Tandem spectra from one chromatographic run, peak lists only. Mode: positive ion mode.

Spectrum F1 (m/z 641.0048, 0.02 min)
455.9874 : 6 / 518.0081 : 4 / 540.0063 : 8 / 562.0070 : 4 / 582.0134 : 11 / 602.0238 : 100 / 603.0253 : 16 / 622.0174 : 5 / 637.9849 : 4

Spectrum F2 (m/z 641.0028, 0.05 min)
307.9969 : 6 / 518.0063 : 7 / 582.0088 : 8 / 602.0233 : 100 / 603.0300 : 17 / 622.0394 : 5

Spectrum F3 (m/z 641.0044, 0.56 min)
455.9898 : 6 / 518.0121 : 6 / 540.0016 : 9 / 542.0096 : 5 / 582.0236 : 11 / 602.0225 : 100 / 603.0228 : 22 / 622.0322 : 6 / 641.0045 : 9

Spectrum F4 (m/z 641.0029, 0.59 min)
518.0042 : 10 / 538.0003 : 6 / 540.0107 : 6 / 582.0130 : 8 / 601.9371 : 4 / 602.0253 : 100 / 603.0230 : 20 / 622.0216 : 4 / 637.9710 : 5 / 641.0054 : 7

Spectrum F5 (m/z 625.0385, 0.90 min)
393.9692 : 2 / 413.9767 : 1 / 415.9724 : 1 / 455.9872 : 2 / 475.9933 : 2 / 477.9888 : 4 / 540.0059 : 10 / 558.0160 : 4 / 622.0296 : 100 / 623.0325 : 17

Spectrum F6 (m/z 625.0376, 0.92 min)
393.9699 : 2 / 413.9763 : 2 / 455.9865 : 2 / 475.9930 : 3 / 477.9883 : 4 / 540.0058 : 11 / 541.0085 : 2 / 558.0164 : 4 / 622.0292 : 100 / 623.0325 : 17

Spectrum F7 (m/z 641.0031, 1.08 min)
540.0005 : 7 / 542.0010 : 5 / 562.0104 : 4 / 582.0157 : 8 / 602.0232 : 100 / 603.0289 : 10 / 637.9724 : 6

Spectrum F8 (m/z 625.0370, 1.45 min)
393.9697 : 2 / 415.9713 : 1 / 455.9858 : 2 / 475.9924 : 2 / 477.9884 : 4 / 540.0056 : 10 / 541.0074 : 1 / 558.0165 : 4 / 622.0291 : 100 / 623.0318 : 17

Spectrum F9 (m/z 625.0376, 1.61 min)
393.9701 : 2 / 415.9721 : 1 / 455.9863 : 2 / 475.9924 : 2 / 477.9882 : 4 / 540.0052 : 10 / 541.0081 : 1 / 558.0157 : 3 / 622.0287 : 100 / 623.0315 : 17

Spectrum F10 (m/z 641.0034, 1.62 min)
455.9854 : 8 / 518.0043 : 5 / 538.0054 : 5 / 540.0023 : 8 / 562.0035 : 5 / 582.0212 : 11 / 602.0220 : 100 / 603.0256 : 16 / 637.9735 : 6 / 641.0007 : 5

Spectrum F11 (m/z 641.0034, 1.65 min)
477.9924 : 6 / 518.0074 : 7 / 519.9978 : 4 / 540.0110 : 9 / 582.0145 : 12 / 602.0214 : 100 / 603.0185 : 19 / 622.0184 : 7 / 637.9755 : 7 / 641.0126 : 5

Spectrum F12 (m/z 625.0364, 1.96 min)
393.9700 : 2 / 413.9767 : 1 / 415.9720 : 1 / 455.9865 : 2 / 475.9924 : 2 / 477.9887 : 4 / 540.0060 : 11 / 558.0159 : 4 / 622.0290 : 100 / 623.0317 : 18

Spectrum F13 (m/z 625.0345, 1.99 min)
393.9697 : 2 / 415.9719 : 1 / 455.9864 : 2 / 475.9925 : 2 / 477.9885 : 4 / 540.0058 : 10 / 541.0061 : 1 / 558.0159 : 4 / 622.0291 : 100 / 623.0317 : 17

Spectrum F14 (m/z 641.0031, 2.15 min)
518.0003 : 6 / 540.0013 : 11 / 562.0121 : 6 / 582.0320 : 7 / 602.0241 : 100 / 603.0242 : 19 / 641.0075 : 10

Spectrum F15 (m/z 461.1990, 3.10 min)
459.1810 : 17 / 461.1997 : 100

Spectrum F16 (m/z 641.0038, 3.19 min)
540.0042 : 8 / 562.0125 : 7 / 582.0111 : 13 / 602.0228 : 100 / 603.0246 : 26 / 641.0098 : 10

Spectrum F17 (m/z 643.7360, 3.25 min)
86.0973 : 8 / 129.1012 : 16 / 185.1632 : 8 / 304.1639 : 7 / 488.2836 : 10 / 582.0087 : 8 / 602.0208 : 100 / 603.0309 : 18 / 622.0295 : 9 / 641.0108 : 7

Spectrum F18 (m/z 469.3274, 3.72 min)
81.0726 : 5 / 102.0917 : 86 / 103.0940 : 5 / 123.1163 : 31 / 124.1217 : 5 / 128.1054 : 7 / 168.1354 : 11 / 184.1682 : 7 / 286.1630 : 14 / 469.3271 : 100

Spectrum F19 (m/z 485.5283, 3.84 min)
156.0122 : 14 / 156.0754 : 21 / 311.0800 : 46 / 312.0828 : 9 / 367.0385 : 20 / 370.0237 : 8 / 385.0474 : 100 / 386.0528 : 16 / 387.0472 : 7 / 403.0574 : 7

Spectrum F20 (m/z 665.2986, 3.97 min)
86.0976 : 3 / 110.0715 : 3 / 129.1050 : 4 / 475.2085 : 3 / 621.8984 : 2 / 622.0297 : 23 / 623.0313 : 6 / 665.2991 : 100

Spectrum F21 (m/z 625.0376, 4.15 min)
393.9705 : 2 / 413.9763 : 1 / 455.9868 : 2 / 475.9925 : 2 / 477.9893 : 4 / 540.0060 : 10 / 541.0085 : 1 / 558.0172 : 4 / 622.0292 : 100 / 623.0320 : 17

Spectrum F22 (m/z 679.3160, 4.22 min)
155.0698 : 5 / 622.0289 : 8 / 679.3153 : 100

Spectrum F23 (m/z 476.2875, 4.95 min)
250.1771 : 8 / 474.2739 : 11 / 476.2880 : 100

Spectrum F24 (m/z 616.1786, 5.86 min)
289.9414 : 11 / 393.9727 : 10 / 413.9796 : 12 / 475.9980 : 20 / 477.9895 : 16 / 540.0075 : 39 / 557.1605 : 26 / 558.0142 : 23 / 558.1699 : 13 / 616.1776 : 100

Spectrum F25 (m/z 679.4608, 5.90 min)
184.0746 : 7 / 679.4604 : 100

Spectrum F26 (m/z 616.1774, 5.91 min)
331.9514 : 16 / 393.9705 : 17 / 413.9752 : 15 / 455.9883 : 22 / 475.9924 : 40 / 477.9920 : 31 / 540.0054 : 63 / 557.1608 : 17 / 558.0081 : 24 / 616.1777 : 100

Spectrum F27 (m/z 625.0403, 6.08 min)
393.9690 : 2 / 413.9760 : 1 / 415.9732 : 1 / 455.9879 : 2 / 475.9928 : 2 / 477.9886 : 4 / 540.0063 : 10 / 558.0173 : 3 / 622.0293 : 100 / 623.0325 : 17

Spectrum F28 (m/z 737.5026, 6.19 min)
737.5018 : 100

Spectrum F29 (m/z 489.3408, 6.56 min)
269.2494 : 6 / 419.1778 : 21 / 437.1907 : 9 / 438.1928 : 5 / 489.3416 : 100

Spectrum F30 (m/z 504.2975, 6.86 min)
102.0921 : 14 / 142.0818 : 1 / 283.2628 : 100 / 284.2667 : 20 / 285.2691 : 4 / 380.3129 : 6 / 381.3187 : 2 / 504.2969 : 25

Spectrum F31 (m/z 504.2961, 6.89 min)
102.0905 : 11 / 283.2087 : 3 / 283.2621 : 100 / 284.2664 : 21 / 380.3123 : 8 / 381.3174 : 5 / 504.2987 : 25

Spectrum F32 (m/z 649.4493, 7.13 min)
184.0710 : 10 / 385.1737 : 1 / 618.1578 : 2 / 633.1823 : 2 / 647.2039 : 3 / 649.4498 : 100

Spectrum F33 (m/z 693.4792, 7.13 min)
184.0717 : 43 / 185.0742 : 4 / 693.4756 : 100

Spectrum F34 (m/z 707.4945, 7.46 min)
184.0740 : 12 / 185.0750 : 2 / 311.2926 : 6 / 504.2625 : 1 / 628.2498 : 2 / 707.4927 : 100

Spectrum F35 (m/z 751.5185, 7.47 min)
184.0717 : 18 / 311.2948 : 5 / 751.5190 : 100

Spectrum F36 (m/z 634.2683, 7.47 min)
142.9387 : 4 / 184.0737 : 5 / 204.0303 : 14 / 311.2932 : 100 / 312.2968 : 22 / 368.3516 : 13 / 369.3640 : 4 / 510.2833 : 37 / 511.2884 : 12 / 634.2685 : 44

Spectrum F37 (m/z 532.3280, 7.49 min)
102.0925 : 9 / 142.0831 : 2 / 222.0403 : 1 / 311.2182 : 1 / 311.2943 : 100 / 312.2980 : 20 / 313.2980 : 3 / 408.3448 : 9 / 409.3447 : 2 / 532.3280 : 33

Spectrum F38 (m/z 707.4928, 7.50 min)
184.0723 : 31 / 185.0748 : 4 / 311.2959 : 8 / 504.2747 : 3 / 628.2583 : 3 / 707.4949 : 100

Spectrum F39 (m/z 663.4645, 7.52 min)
184.0740 : 6 / 252.8741 : 3 / 622.0247 : 10 / 623.0225 : 4 / 663.4653 : 100

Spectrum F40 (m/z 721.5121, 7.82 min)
125.0003 : 2 / 184.0722 : 100 / 185.0776 : 4 / 282.2888 : 2 / 519.2603 : 4 / 719.5646 : 4 / 721.5095 : 62

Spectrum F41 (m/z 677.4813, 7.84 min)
184.0720 : 16 / 677.4813 : 100

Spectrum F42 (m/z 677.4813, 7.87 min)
184.0723 : 24 / 677.4820 : 100

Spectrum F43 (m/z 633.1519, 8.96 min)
158.9634 : 18 / 223.0601 : 8 / 225.0641 : 7 / 226.9495 : 32 / 300.0634 : 8 / 355.0684 : 16 / 356.0688 : 14 / 357.0681 : 24 / 360.0319 : 8 / 633.1512 : 100

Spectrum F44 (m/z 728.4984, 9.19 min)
146.9807 : 65 / 184.0722 : 83 / 320.8606 : 19 / 542.4856 : 27 / 544.5020 : 37 / 666.4858 : 39 / 667.4871 : 16 / 668.5015 : 52 / 725.5423 : 16 / 728.5031 : 100

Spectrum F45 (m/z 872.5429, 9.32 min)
146.9822 : 20 / 226.9496 : 7 / 599.4996 : 7 / 621.4848 : 31 / 622.4890 : 12 / 745.4797 : 47 / 746.4830 : 21 / 804.5516 : 100 / 805.5576 : 58 / 806.5582 : 15

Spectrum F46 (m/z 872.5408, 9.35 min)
146.9812 : 21 / 226.9497 : 9 / 599.5000 : 8 / 621.4854 : 34 / 622.4924 : 12 / 745.4745 : 39 / 746.4769 : 14 / 804.5531 : 100 / 805.5560 : 48 / 806.5595 : 10

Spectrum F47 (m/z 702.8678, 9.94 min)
90.9785 : 5 / 129.9852 : 5 / 158.9631 : 15 / 184.0726 : 36 / 226.9511 : 100 / 227.9548 : 4 / 265.9610 : 8 / 362.9261 : 11 / 430.9098 : 5

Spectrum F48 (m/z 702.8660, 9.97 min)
90.9761 : 8 / 129.9866 : 5 / 158.9643 : 23 / 184.0728 : 41 / 216.9246 : 5 / 226.9516 : 100 / 294.9385 : 8 / 362.9302 : 8 / 430.9083 : 9

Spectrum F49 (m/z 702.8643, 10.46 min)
90.9783 : 4 / 129.9872 : 5 / 158.9636 : 24 / 184.0710 : 4 / 216.9235 : 7 / 226.9502 : 100 / 265.9640 : 5 / 294.9359 : 7 / 362.9265 : 16 / 430.9153 : 6

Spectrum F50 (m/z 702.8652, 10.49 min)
90.9779 : 11 / 129.9877 : 7 / 158.9640 : 20 / 197.9781 : 2 / 226.9502 : 100 / 227.9518 : 4 / 265.9612 : 8 / 294.9392 : 6 / 362.9263 : 10 / 430.9121 : 4

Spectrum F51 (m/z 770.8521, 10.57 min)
90.9784 : 10 / 129.9879 : 4 / 158.9641 : 14 / 216.9199 : 3 / 226.9505 : 100 / 227.9522 : 5 / 265.9617 : 9 / 294.9395 : 9 / 362.9258 : 23 / 430.9142 : 9

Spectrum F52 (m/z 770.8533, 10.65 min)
90.9780 : 10 / 129.9864 : 5 / 158.9636 : 20 / 226.9507 : 100 / 227.9523 : 3 / 228.9558 : 3 / 265.9614 : 12 / 294.9368 : 4 / 362.9270 : 22 / 430.9135 : 14

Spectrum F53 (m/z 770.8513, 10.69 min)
90.9774 : 6 / 129.9883 : 4 / 158.9638 : 18 / 216.9238 : 3 / 226.9508 : 100 / 227.9555 : 5 / 265.9598 : 12 / 294.9379 : 6 / 362.9253 : 16 / 430.9140 : 15

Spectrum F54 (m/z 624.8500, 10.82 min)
216.9225 : 3 / 226.9503 : 5 / 393.9706 : 2 / 455.9906 : 2 / 475.9962 : 2 / 477.9897 : 5 / 540.0059 : 11 / 558.0191 : 4 / 622.0295 : 100 / 623.0329 : 17

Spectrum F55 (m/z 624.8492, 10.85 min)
158.9630 : 2 / 216.9220 : 4 / 226.9506 : 5 / 393.9709 : 2 / 475.9945 : 2 / 477.9880 : 2 / 540.0067 : 10 / 558.0164 : 3 / 622.0295 : 100 / 623.0327 : 15

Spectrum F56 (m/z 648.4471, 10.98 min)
90.9751 : 13 / 158.9619 : 15 / 200.9500 : 13 / 226.9513 : 37 / 243.9417 : 7 / 265.9633 : 10 / 645.4639 : 6 / 648.4435 : 100

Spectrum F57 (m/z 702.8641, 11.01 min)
90.9777 : 7 / 129.9869 : 5 / 158.9636 : 32 / 197.9775 : 2 / 226.9512 : 100 / 227.9541 : 5 / 265.9612 : 6 / 294.9361 : 5 / 362.9245 : 16 / 430.9149 : 4

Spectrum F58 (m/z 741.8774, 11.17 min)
90.9782 : 8 / 129.9874 : 27 / 158.9639 : 20 / 197.9754 : 9 / 226.9523 : 90 / 265.9624 : 100 / 266.9621 : 5 / 352.8967 : 5 / 362.9220 : 6 / 401.9377 : 19

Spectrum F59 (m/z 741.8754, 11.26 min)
90.9785 : 13 / 129.9862 : 23 / 158.9630 : 16 / 197.9735 : 15 / 226.9517 : 100 / 265.9612 : 75 / 362.9185 : 18 / 401.9345 : 12 / 430.9086 : 9 / 469.9255 : 11

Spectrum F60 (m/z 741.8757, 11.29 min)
90.9770 : 9 / 129.9877 : 24 / 158.9630 : 27 / 197.9769 : 11 / 216.9197 : 9 / 226.9505 : 86 / 265.9607 : 100 / 336.9234 : 11 / 362.9247 : 13 / 401.9394 : 14

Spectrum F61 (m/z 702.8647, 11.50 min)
90.9773 : 8 / 129.9878 : 2 / 158.9634 : 24 / 226.9510 : 100 / 227.9515 : 2 / 228.9538 : 1 / 265.9622 : 5 / 294.9368 : 6 / 362.9273 : 15 / 430.9156 : 5

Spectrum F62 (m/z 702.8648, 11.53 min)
90.9777 : 6 / 129.9876 : 5 / 158.9636 : 24 / 226.9506 : 100 / 227.9549 : 4 / 228.9570 : 1 / 265.9632 : 5 / 294.9360 : 6 / 362.9254 : 14 / 430.9146 : 7

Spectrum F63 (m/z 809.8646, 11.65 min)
129.9869 : 13 / 158.9638 : 26 / 197.9743 : 9 / 226.9509 : 96 / 265.9626 : 100 / 294.9406 : 9 / 362.9261 : 17 / 401.9386 : 12 / 430.9126 : 10 / 469.9262 : 15

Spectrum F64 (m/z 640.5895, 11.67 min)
90.9762 : 8 / 129.9882 : 12 / 158.9630 : 12 / 226.9501 : 14 / 255.2308 : 29 / 265.9623 : 20 / 283.2636 : 100 / 284.2660 : 28 / 311.2917 : 28 / 640.5844 : 43

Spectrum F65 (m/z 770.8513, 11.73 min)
158.9633 : 11 / 226.9513 : 100 / 227.9541 : 4 / 228.9593 : 2 / 265.9611 : 5 / 294.9380 : 11 / 362.9244 : 24 / 363.9258 : 3 / 430.9138 : 15 / 431.9177 : 2

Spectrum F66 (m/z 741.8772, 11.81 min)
90.9766 : 9 / 129.9873 : 14 / 158.9629 : 29 / 197.9717 : 10 / 226.9507 : 77 / 227.9526 : 6 / 265.9622 : 100 / 362.9256 : 12 / 401.9376 : 13 / 430.9148 : 6

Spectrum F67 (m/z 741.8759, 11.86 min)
90.9772 : 7 / 129.9877 : 12 / 158.9643 : 15 / 197.9749 : 6 / 226.9511 : 64 / 227.9565 : 6 / 265.9614 : 100 / 362.9246 : 13 / 401.9400 : 11 / 469.9254 : 5

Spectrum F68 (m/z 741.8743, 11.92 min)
129.9877 : 14 / 158.9628 : 21 / 197.9756 : 12 / 226.9504 : 75 / 265.9622 : 100 / 266.9650 : 5 / 294.9384 : 4 / 362.9218 : 5 / 401.9384 : 14 / 469.9206 : 4

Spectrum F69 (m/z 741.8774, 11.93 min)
90.9768 : 11 / 129.9875 : 25 / 158.9635 : 20 / 197.9748 : 11 / 226.9514 : 100 / 265.9629 : 96 / 266.9660 : 10 / 362.9212 : 9 / 401.9430 : 14 / 430.9175 : 10

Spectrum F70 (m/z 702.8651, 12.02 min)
90.9768 : 6 / 129.9881 : 2 / 158.9646 : 24 / 226.9508 : 100 / 227.9523 : 3 / 265.9622 : 4 / 294.9392 : 7 / 362.9261 : 16 / 363.9302 : 1 / 430.9155 : 6

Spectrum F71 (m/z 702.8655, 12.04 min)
90.9773 : 5 / 129.9870 : 2 / 158.9637 : 22 / 226.9512 : 100 / 227.9516 : 5 / 228.9536 : 2 / 265.9628 : 5 / 294.9378 : 3 / 362.9248 : 14 / 430.9133 : 7

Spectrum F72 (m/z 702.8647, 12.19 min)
90.9777 : 6 / 158.9641 : 25 / 184.0717 : 1 / 226.9510 : 100 / 227.9552 : 3 / 294.9373 : 5 / 362.9259 : 13 / 363.9301 : 1 / 430.9135 : 8 / 498.9016 : 1

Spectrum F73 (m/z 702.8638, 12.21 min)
90.9776 : 6 / 158.9632 : 28 / 184.0710 : 5 / 226.9506 : 100 / 227.9547 : 3 / 294.9403 : 5 / 296.8649 : 2 / 306.8896 : 2 / 362.9249 : 15 / 430.9122 : 8

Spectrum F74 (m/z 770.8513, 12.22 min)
90.9767 : 7 / 158.9644 : 18 / 216.9227 : 7 / 226.9114 : 4 / 226.9508 : 100 / 288.9216 : 5 / 294.9396 : 8 / 306.8952 : 4 / 362.9252 : 18 / 430.9144 : 12

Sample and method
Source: Mus musculus
Mass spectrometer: impact
Preparation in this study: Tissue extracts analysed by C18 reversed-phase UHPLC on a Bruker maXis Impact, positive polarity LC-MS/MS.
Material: vagina
Treatment: GBS colonization
Method: C18 RP-UHPLC positive maXis Impact
Keywords: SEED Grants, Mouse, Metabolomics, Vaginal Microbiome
